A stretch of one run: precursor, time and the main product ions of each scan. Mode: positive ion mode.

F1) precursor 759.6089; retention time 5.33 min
184.0726:28 701.5565:100 759.6075:13

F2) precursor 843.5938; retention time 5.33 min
184.0751:10 444.2028:10 444.2275:5 503.2901:63 703.5638:7 725.5368:9 739.5033:100 757.5160:16 783.4963:7 783.5239:7 783.5483:37 783.5852:3 825.5848:18 843.5883:57

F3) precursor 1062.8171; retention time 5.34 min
184.0754:10 518.4993:3 540.4791:2 664.4604:9 701.5423:8 701.5651:31 712.5486:4 723.5429:54 1062.8207:100

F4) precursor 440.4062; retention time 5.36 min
89.0578:2 149.0216:10 162.9458:1 198.9870:6 215.9558:4 256.9632:5 283.2633:13 340.3194:34 370.2608:7 381.3363:10 423.2740:13 423.3361:4 423.3634:2 440.4103:100

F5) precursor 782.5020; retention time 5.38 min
184.0728:24 185.0741:6 217.1594:37 219.1728:56 260.1650:17 262.0458:6 346.1785:40 541.4938:4 564.3403:100 665.4706:5 724.5283:3 724.5655:4

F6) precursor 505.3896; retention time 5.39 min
59.0644:5 151.0753:7 165.0896:10 167.0705:31 179.0690:4 203.1062:4 209.0835:9 403.3459:4 417.3676:5 427.3513:22 445.3714:17 457.3699:5 487.3777:19 505.3873:100

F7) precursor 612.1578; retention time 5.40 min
207.0337:10 223.0643:52 225.0337:3 281.0512:100 297.0803:70 299.0629:20 341.0596:6 355.0684:98 355.0988:4 371.0995:8 373.0740:17 595.1115:5 595.1385:17

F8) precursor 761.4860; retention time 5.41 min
179.1058:8 184.0714:15 184.0801:12 219.1749:100 282.0558:11 431.3519:15 432.3573:26 632.3287:38 688.3896:22 701.5398:10 723.5329:10 731.5211:16 744.4515:29 761.4758:18

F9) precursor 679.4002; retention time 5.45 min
59.0610:52 184.0738:100 185.0767:17 621.3356:16 621.3648:53

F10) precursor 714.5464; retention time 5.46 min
184.0724:11 262.2543:5 488.4818:3 500.4841:2 516.4741:5 518.4911:2 529.4808:2 534.4924:8 654.4777:2 655.4688:5 655.4922:2 696.5420:14 697.4285:2 714.5375:100

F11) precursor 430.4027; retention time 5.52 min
149.0955:11 163.1111:20 164.1148:12 165.0909:100 166.0944:56 175.1117:7 177.0901:13 191.1069:12 192.1090:8 205.1222:13 206.1260:11 219.1373:10 402.3445:12 412.3635:11

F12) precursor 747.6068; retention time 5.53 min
184.0732:49 301.0840:2 469.3558:2 689.5589:60 729.5891:4 747.6033:100

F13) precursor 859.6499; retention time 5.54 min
184.0720:9 413.2663:100 469.3651:16 859.6613:96

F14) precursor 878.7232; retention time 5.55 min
184.0719:4 431.3533:12 432.3593:8 601.5168:100 861.5480:15

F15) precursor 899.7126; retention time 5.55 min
187.0353:4 429.3680:11 430.3782:4 452.3901:5 453.3340:100 453.3887:53 711.5327:4 882.6576:4 899.7218:31

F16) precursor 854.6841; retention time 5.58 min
149.0235:15 167.0357:4 261.1483:3 279.1584:7 391.2839:100 408.3127:3 429.3734:30 810.5002:4 854.6954:5

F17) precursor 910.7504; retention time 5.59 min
429.3726:100 447.3486:22 447.3820:10 464.4065:7 752.5082:5 893.7632:7

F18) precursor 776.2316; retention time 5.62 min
184.0745:10 266.9963:7 281.0523:19 297.0860:7 341.0174:15 355.0722:39 371.1015:48 429.0907:22 445.1211:28 503.1059:14 519.1377:8 730.5399:14 741.2031:16 776.2335:100

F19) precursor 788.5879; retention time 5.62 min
184.0741:13 730.5399:100 788.5871:18

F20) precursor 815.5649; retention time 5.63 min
184.0708:6 219.1741:32 233.1897:12 517.3083:4 599.5165:5 632.4734:7 728.5845:4 752.5359:3 753.5210:10 756.5697:4 757.5558:13 780.5269:4 798.5350:12 815.5598:100

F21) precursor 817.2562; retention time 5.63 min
59.0635:20 179.1074:15 184.0753:27 219.1714:34 569.4451:11 620.4651:15 730.5381:74 730.5736:12 754.9991:33 758.5579:12 781.6038:17 785.9876:13 786.0173:17 817.2457:100

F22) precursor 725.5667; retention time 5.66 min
59.0629:6 146.9780:3 184.0724:11 279.0822:4 335.1275:4 335.2122:12 542.4994:56 566.4276:8 628.4979:9 665.3383:16 666.4490:11 666.4793:100 666.5262:14 723.2453:5

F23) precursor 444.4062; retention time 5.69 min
121.1051:6 139.1109:20 151.0786:13 157.1246:7 166.0889:14 185.1162:100 203.1314:23 297.2410:12 315.2574:34 427.3853:96 427.4131:11

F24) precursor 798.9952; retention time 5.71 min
113.1334:4 149.0223:20 167.0329:7 184.0738:45 279.1565:8 391.2862:100 408.3086:6 483.3719:8 489.3403:3 613.5191:3 745.5843:7 756.5383:7 795.9803:7

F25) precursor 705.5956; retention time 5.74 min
125.0005:3 184.0735:100 185.0760:31 186.0777:12

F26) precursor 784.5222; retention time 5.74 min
184.0723:33 185.0775:9 186.0753:3 219.1736:100 219.2011:4 736.5450:4

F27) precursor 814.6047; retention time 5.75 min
184.0732:16 756.5530:100 814.6014:17

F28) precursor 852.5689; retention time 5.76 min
184.0728:16 513.2466:5 647.5007:10 647.5114:4 669.4441:6 669.4855:88 669.5237:4 762.4857:6 793.4768:100 793.5538:5 794.5530:11

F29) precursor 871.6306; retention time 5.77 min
88.1145:100 184.0734:60 185.0760:16 503.3495:15 585.3820:17 616.2649:6 703.5694:71 725.5646:72 756.5212:29 756.5515:94 784.5665:19 853.6254:7 854.5286:40 868.8026:27

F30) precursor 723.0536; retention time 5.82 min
184.0733:5 280.2597:3 462.7950:3 502.4948:12 503.5026:4 520.5098:8 521.5082:4 652.4377:2 682.4451:3 683.4546:2 693.0090:5 693.5113:10 703.5587:2 723.0493:100

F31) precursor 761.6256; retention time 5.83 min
184.0729:23 703.5721:100 761.6264:6

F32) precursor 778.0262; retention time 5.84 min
184.0709:54 185.0768:8 704.5726:10 719.5410:4 756.5441:100 756.5840:16 757.5409:26 757.5703:29 758.5679:14

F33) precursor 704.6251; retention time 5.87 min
124.9999:7 184.0730:100 185.0756:43 686.5649:11 702.3111:7

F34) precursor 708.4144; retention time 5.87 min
86.0972:6 124.9966:6 184.0732:100 185.0764:33 186.0779:16 187.0869:4 359.2607:3 627.4991:3 704.5752:14 704.6081:3

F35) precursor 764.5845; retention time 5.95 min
184.0729:45 623.5006:24 704.5728:3 706.5366:100 729.5893:20

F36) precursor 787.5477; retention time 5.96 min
184.0729:92 185.0748:13 186.0771:11 219.1749:11 255.1353:12 311.1977:21 599.5062:8 602.3207:18 658.3826:8 727.5337:11 729.5867:100 776.5670:10 783.5320:14 783.5706:44

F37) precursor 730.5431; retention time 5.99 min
184.0741:100 185.0768:20 712.5795:5 728.2451:3

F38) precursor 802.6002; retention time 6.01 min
184.0739:49 219.1751:33 220.1763:16 503.3314:4 603.5430:4 619.4733:29 743.4628:20 743.5125:7 744.5539:100 781.5417:4 782.2095:3 785.5247:4

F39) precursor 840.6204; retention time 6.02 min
184.0746:16 653.5533:3 782.5671:100 840.6091:37

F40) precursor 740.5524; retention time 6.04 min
184.0732:16 337.2760:2 599.5042:44 740.5510:100

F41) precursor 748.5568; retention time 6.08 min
184.0736:14 337.2919:2 528.5075:2 546.5493:2 719.0085:12 748.5646:100

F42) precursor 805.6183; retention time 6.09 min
184.0730:22 621.4802:1 622.4889:2 645.4583:1 732.5654:1 746.4810:4 782.5488:1 782.5701:2 784.5724:1 787.6074:1 805.6169:100

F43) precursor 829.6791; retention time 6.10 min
184.0738:7 624.5029:8 645.4823:12 646.4875:83 769.4743:9 770.4788:100 771.5764:5 806.5742:9 807.5773:5 829.6711:12

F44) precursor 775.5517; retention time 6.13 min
86.0984:1 184.0750:7 187.0803:1 478.3340:6 522.5193:9 550.3419:5 551.3236:2 610.9348:5 623.4979:10 647.4238:4 712.2515:4 717.5742:6 775.5533:100

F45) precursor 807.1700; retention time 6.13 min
125.0003:5 184.0734:100 803.9764:4

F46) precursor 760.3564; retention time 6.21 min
124.9996:5 184.0736:100 185.0765:20 186.0773:3

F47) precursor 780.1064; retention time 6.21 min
184.0735:51 185.0754:6 758.5676:77 759.5719:100 760.5728:39

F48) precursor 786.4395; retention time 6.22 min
124.9992:8 184.0732:100 185.0760:36 186.0779:27 187.0815:5 496.3332:5 502.3354:5 758.5881:4 782.5670:33 783.5463:4 784.5972:5

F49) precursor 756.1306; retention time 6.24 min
125.0024:3 184.0716:100 184.0979:6 185.0762:11

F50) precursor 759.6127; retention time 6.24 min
86.0977:4 124.9999:10 184.0730:100 184.8495:4 184.9622:7 185.0755:36 496.3385:3 497.3402:5 757.1343:18

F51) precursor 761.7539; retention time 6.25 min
124.9998:3 184.0734:100 185.0763:47 186.0775:35 187.0806:5 759.1326:6

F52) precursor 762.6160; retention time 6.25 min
125.0011:4 184.0733:100 185.0760:51 186.0777:52 187.0804:11

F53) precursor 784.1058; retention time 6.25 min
124.9999:4 184.0731:100 185.0762:17

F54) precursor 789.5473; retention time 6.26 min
184.0726:24 185.0815:4 478.3105:5 478.3298:14 502.3252:15 526.3232:11 575.5021:10 600.5057:6 737.4407:13 758.5384:5 783.5422:7 783.5817:7 784.5813:7 789.5432:100

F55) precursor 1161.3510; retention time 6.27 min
184.0720:11 758.5622:59 759.5636:7 780.5544:5 781.5450:5 782.5626:100 783.5614:4 805.5508:3

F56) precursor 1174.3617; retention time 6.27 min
184.0725:14 758.5655:100 759.5452:4 759.5744:6 781.5740:3 782.5698:80 783.5752:13 808.5832:60 809.5841:7 832.5802:15

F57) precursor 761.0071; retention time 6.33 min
124.9996:4 184.0731:100 185.0760:34 186.0772:14 758.1296:4

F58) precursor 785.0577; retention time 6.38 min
86.0983:4 125.0002:9 184.0733:100 522.3533:3 782.0652:8

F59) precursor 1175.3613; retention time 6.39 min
184.0730:10 746.5685:14 747.5681:12 748.5724:3 758.5660:37 759.5625:3 782.5687:13 784.5841:100 785.5887:31 786.5839:7 806.5624:5 807.5619:5 808.5827:36 1175.3490:12

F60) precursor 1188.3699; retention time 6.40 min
184.0726:7 784.5824:100 785.5852:11 806.5642:5 807.5664:4 808.5823:50 809.5872:5 1188.3593:9

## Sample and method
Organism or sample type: Homo sapiens
Material: plasma
Clinical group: metabolic syndrome
Time: visit 4
Study: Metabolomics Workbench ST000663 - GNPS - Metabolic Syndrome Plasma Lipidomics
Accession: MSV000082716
